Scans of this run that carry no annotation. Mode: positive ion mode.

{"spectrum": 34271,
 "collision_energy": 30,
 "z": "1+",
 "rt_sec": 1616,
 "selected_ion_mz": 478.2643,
 "ms2": [[53.901, 793], [62.045, 851], [68.949, 824], [88.111, 814], [97.064, 999], [374.849, 955]]}

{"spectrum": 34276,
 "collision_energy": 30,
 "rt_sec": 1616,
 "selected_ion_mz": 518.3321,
 "ms2": [[71.103, 757], [88.112, 999], [108.893, 790], [173.204, 841], [406.819, 879]]}

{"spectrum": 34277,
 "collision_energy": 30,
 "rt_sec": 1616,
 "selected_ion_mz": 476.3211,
 "ms2": [[56.002, 999], [59.060, 992], [62.931, 879], [88.112, 895], [344.121, 849], [441.778, 914]]}

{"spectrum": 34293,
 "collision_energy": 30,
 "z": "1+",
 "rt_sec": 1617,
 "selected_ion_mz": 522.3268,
 "ms2": [[87.095, 875], [97.064, 999], [133.934, 850], [354.070, 886], [434.717, 881]]}

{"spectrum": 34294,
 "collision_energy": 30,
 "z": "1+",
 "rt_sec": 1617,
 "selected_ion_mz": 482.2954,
 "ms2": [[54.895, 814], [73.448, 868], [91.203, 947], [153.184, 855], [184.470, 999], [254.293, 958], [339.547, 940]]}

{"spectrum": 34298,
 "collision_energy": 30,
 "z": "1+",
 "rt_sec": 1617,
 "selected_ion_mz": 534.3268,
 "ms2": [[57.503, 999], [61.556, 948], [65.551, 840], [69.901, 880], [95.251, 811], [297.311, 929], [436.900, 939]]}

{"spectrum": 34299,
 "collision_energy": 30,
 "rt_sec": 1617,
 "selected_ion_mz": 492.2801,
 "ms2": [[52.709, 697], [58.754, 681], [59.060, 999], [116.592, 834], [123.080, 962], [247.503, 913], [337.805, 828]]}

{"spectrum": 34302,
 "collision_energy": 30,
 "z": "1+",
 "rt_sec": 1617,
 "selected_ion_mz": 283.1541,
 "ms2": [[78.988, 424], [104.992, 999], [202.816, 461], [209.076, 456]]}

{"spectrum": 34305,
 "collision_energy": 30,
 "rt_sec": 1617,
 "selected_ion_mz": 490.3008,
 "ms2": [[59.060, 735], [88.112, 999], [290.526, 453], [389.547, 380]]}

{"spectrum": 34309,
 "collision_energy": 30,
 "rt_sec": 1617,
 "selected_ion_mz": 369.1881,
 "ms2": [[84.893, 999], [97.064, 935], [159.991, 751], [187.124, 858]]}

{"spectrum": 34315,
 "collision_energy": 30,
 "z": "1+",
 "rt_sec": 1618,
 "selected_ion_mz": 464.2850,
 "ms2": [[84.374, 560], [87.342, 679], [91.382, 800], [97.065, 983], [113.060, 999], [266.583, 620]]}

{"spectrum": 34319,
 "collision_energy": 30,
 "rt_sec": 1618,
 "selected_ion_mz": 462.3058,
 "ms2": [[54.003, 410], [59.060, 880], [88.112, 999], [97.064, 455]]}

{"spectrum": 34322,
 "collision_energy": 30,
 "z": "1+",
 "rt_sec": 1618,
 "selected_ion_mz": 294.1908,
 "ms2": [[50.411, 736], [53.201, 778], [70.965, 999], [81.280, 922], [102.669, 990], [104.781, 826], [124.697, 872], [182.931, 919], [266.384, 873]]}

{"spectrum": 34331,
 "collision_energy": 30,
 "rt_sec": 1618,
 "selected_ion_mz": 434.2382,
 "ms2": [[59.060, 541], [88.112, 999], [120.036, 369], [319.682, 431]]}

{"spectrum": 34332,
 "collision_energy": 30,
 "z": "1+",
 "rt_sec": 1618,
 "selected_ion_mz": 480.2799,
 "ms2": [[57.034, 796], [59.060, 999], [94.209, 659], [452.491, 745]]}

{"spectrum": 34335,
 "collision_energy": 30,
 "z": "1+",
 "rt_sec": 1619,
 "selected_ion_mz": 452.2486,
 "ms2": [[95.358, 637], [159.494, 648], [261.622, 999], [405.391, 639]]}

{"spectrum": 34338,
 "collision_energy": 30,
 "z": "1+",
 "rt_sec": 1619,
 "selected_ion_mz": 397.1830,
 "ms2": [[62.126, 442], [63.199, 468], [66.318, 450], [77.102, 494], [105.791, 438], [106.263, 471], [115.617, 569], [160.590, 469], [207.098, 477], [209.080, 999]]}

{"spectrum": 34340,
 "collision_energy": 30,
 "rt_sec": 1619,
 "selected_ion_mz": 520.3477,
 "ms2": [[88.112, 999], [159.922, 616], [192.022, 583], [321.067, 648], [352.360, 580], [501.084, 609]]}

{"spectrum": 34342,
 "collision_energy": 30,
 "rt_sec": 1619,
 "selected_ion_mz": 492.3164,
 "ms2": [[59.060, 999], [121.991, 541], [127.020, 690], [446.100, 587]]}

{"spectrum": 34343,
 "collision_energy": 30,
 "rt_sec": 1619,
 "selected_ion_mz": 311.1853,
 "ms2": [[74.813, 999]]}

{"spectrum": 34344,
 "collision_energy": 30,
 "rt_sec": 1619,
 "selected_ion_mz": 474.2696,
 "ms2": [[59.061, 941], [85.867, 667], [88.112, 999], [130.974, 669], [427.922, 747], [437.931, 867]]}

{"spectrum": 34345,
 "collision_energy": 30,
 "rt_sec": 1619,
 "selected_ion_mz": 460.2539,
 "ms2": [[59.060, 753], [65.963, 572], [88.112, 999], [119.086, 725], [166.820, 551], [335.691, 559], [398.666, 647], [441.842, 585]]}

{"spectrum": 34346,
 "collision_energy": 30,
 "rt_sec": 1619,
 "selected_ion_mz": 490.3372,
 "ms2": [[59.060, 999], [88.112, 795], [97.065, 430], [123.081, 514], [355.171, 473], [429.658, 435]]}

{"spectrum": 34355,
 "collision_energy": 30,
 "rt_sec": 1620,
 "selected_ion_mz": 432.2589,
 "ms2": [[50.906, 205], [63.590, 205], [88.112, 999], [98.974, 230], [102.727, 209]]}

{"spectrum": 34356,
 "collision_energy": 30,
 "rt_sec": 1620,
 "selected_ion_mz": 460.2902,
 "ms2": [[62.053, 402], [88.112, 999], [97.065, 451], [102.128, 546], [119.086, 458], [169.798, 464]]}

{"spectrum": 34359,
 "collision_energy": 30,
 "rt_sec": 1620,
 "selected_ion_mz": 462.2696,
 "ms2": [[50.415, 497], [59.060, 600], [73.164, 558], [88.112, 999], [171.260, 523]]}

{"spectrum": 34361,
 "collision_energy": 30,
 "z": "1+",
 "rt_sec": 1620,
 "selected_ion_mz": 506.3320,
 "ms2": [[63.161, 259], [68.649, 265], [82.322, 251], [88.112, 999], [158.344, 346], [181.391, 305], [253.836, 275], [488.016, 288]]}

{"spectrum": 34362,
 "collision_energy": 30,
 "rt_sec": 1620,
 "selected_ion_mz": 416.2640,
 "ms2": [[59.060, 599], [88.112, 999], [100.877, 353], [186.396, 322], [381.574, 328]]}

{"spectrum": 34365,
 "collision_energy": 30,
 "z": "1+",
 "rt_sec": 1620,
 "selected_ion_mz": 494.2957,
 "ms2": [[70.468, 999], [104.259, 810], [298.267, 969]]}

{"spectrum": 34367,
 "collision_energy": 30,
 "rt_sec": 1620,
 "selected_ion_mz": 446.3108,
 "ms2": [[58.860, 305], [77.849, 367], [83.237, 338], [88.112, 999], [158.889, 302]]}

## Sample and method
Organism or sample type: Caenorhabditis elegans
MS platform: Thermo Orbitrap ID-X Tribrid
Method: positive mode lipidomics, C18
Time: day 1 adult
Genotype: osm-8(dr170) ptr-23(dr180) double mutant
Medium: NGM plates with OP50, 51 mM NaCl
Material: whole worms (day 1 adults)
This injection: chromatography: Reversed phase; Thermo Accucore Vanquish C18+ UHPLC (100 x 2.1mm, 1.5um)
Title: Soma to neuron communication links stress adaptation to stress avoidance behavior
